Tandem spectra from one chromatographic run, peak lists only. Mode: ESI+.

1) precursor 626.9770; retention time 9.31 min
115.1136 100 / 173.1516 81 / 174.1577 30 / 175.1324 47 / 233.1778 37 / 269.7174 30 / 310.2458 31 / 369.3570 45 / 435.8080 31 / 561.4501 34

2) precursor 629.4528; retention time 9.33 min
108.0888 36 / 115.1115 100 / 117.0911 66 / 166.1302 37 / 173.1544 79 / 243.1871 35 / 263.9225 36 / 270.2128 40 / 365.2851 38 / 627.4751 56

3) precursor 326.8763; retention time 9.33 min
90.9791 100 / 141.0912 85 / 143.1079 82 / 158.9667 82 / 192.8763 87 / 215.8815 92 / 233.8992 77 / 279.9047 75 / 282.9026 87 / 284.9057 80

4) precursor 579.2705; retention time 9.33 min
107.0846 41 / 164.9184 100 / 174.9930 42 / 177.9878 44 / 253.8696 65 / 342.7695 41 / 346.1528 56 / 410.7493 42 / 431.2260 42 / 576.4138 59

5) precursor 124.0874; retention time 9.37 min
123.0948 48 / 123.9676 36 / 124.0373 56 / 124.0872 100

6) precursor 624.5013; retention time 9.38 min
115.1114 48 / 127.1715 34 / 131.0953 34 / 137.1103 39 / 173.1538 50 / 175.1323 53 / 233.1776 43 / 308.2119 43 / 588.4656 33 / 624.4989 100

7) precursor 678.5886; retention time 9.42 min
227.2027 39 / 255.2321 100 / 256.2364 24 / 271.2979 17 / 284.8185 18 / 395.0110 17 / 418.2309 22 / 427.9668 19 / 638.1346 20 / 678.5885 53

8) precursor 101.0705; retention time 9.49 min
100.0851 32 / 101.0732 100

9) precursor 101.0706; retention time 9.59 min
101.0689 100

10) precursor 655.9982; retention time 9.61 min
115.1107 83 / 117.0939 88 / 173.1514 100 / 175.1320 88 / 212.1822 50 / 214.1542 70 / 231.1949 78 / 233.1722 49 / 354.8991 59 / 587.4828 51

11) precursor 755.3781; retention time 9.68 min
88.9632 90 / 124.0810 81 / 173.0811 86 / 206.9017 85 / 216.9225 100 / 283.1701 82 / 360.2595 92 / 421.2486 77 / 752.5614 81 / 753.5634 96

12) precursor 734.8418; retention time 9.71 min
133.0856 57 / 147.0731 73 / 158.9630 61 / 255.2302 80 / 267.2333 71 / 269.2474 86 / 285.2110 58 / 362.9397 69 / 640.7081 57 / 732.0261 100

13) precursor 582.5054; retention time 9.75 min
219.2065 26 / 248.8551 22 / 249.1280 23 / 277.8761 23 / 284.8150 26 / 290.9470 24 / 311.2563 100 / 312.2613 52 / 374.2788 32 / 548.4730 52

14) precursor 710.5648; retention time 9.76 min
283.2671 18 / 444.7173 23 / 446.7487 18 / 466.2861 19 / 506.6734 18 / 587.4664 27 / 594.8625 19 / 672.4972 18 / 708.5612 22 / 710.5586 100

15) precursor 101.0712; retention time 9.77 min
100.0872 35 / 101.0697 100

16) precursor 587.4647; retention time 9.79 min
182.9604 13 / 216.9198 22 / 226.9525 33 / 238.9028 14 / 248.8678 16 / 250.0767 17 / 302.2101 17 / 331.7338 19 / 539.4180 13 / 587.4655 100

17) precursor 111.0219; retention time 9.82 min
97.0106 100 / 106.0155 45

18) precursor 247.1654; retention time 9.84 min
107.0660 50 / 124.0868 100 / 125.0863 44 / 206.1360 36 / 220.1462 41 / 247.1690 68

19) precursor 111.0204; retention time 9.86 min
109.0186 100

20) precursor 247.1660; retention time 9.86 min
124.0828 100 / 144.0891 9 / 148.0851 30 / 158.9829 35 / 162.9933 39 / 165.1117 37 / 206.1416 27 / 208.1616 41

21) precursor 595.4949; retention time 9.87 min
133.0874 24 / 148.9352 23 / 158.9653 53 / 328.7745 23 / 416.8410 23 / 466.3887 26 / 583.1047 24 / 593.4630 27 / 593.5100 24 / 595.4941 100

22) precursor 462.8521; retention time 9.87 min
80.9508 43 / 90.9883 53 / 120.9904 56 / 127.1444 42 / 132.9865 47 / 226.9486 100 / 265.1864 58 / 303.0741 47 / 342.8647 56 / 378.8149 46

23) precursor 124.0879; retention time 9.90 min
97.0792 6 / 124.0873 100

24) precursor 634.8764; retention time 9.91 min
158.9648 76 / 226.9526 71 / 254.1422 42 / 362.9204 53 / 430.9158 100 / 431.1642 44 / 498.8234 37 / 596.4106 38 / 621.4225 47 / 631.3882 52

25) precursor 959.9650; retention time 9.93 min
227.9658 62 / 246.9174 83 / 334.8107 68 / 379.3877 70 / 416.8531 65 / 485.6889 100 / 678.7953 76 / 718.8249 75 / 866.6824 77 / 899.7061 76

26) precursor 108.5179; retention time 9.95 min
86.0067 9 / 88.0224 8 / 89.9614 9 / 97.0090 37 / 97.0271 8 / 98.0135 100 / 100.0153 19 / 100.0312 9 / 106.0144 18 / 107.0158 15

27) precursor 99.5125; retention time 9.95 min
74.9390 11 / 79.0174 44 / 80.0002 19 / 82.8812 11 / 87.0070 16 / 88.0050 78 / 88.0233 37 / 97.0103 56 / 97.0300 100 / 98.0071 22

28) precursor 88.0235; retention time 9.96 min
79.0171 100 / 86.0049 7 / 88.0232 77

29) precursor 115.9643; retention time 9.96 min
74.9391 38 / 90.0199 56 / 97.9564 42 / 98.9763 42 / 109.9608 50 / 115.9637 100

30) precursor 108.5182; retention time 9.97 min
87.0059 90 / 88.0252 43 / 90.9465 26 / 96.0096 49 / 97.0091 41 / 98.0138 100 / 100.0337 18 / 104.0189 24 / 105.0139 19 / 106.0160 21

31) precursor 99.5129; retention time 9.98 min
74.9356 18 / 79.0192 51 / 87.0038 29 / 88.0045 94 / 88.0247 71 / 90.0086 25 / 96.9518 20 / 97.0075 99 / 97.0291 100 / 98.0078 23

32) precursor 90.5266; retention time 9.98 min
79.0191 93 / 80.0358 14 / 81.0134 11 / 81.0367 9 / 87.0031 11 / 88.0242 100 / 89.0006 14 / 89.0231 12

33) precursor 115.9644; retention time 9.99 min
95.0779 21 / 97.9703 81 / 98.9546 84 / 108.0390 19 / 110.9596 61 / 115.9642 100

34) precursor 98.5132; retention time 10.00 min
74.9373 5 / 77.9990 6 / 79.0186 7 / 86.0060 6 / 87.0046 67 / 88.0047 10 / 88.0237 20 / 90.9480 5 / 96.0100 100 / 97.0103 14

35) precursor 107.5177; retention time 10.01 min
86.0057 44 / 88.9518 28 / 89.9634 46 / 90.9487 100 / 95.0100 91 / 96.0145 39 / 99.0258 45 / 99.1089 8

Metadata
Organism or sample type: Homo sapiens
MS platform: maXis
Method: C18 positive ESI, maXis Q-TOF
Treatment: common beauty products applied
Material: skin swab, Face
Time: week 6.5
Clinical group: healthy
Title: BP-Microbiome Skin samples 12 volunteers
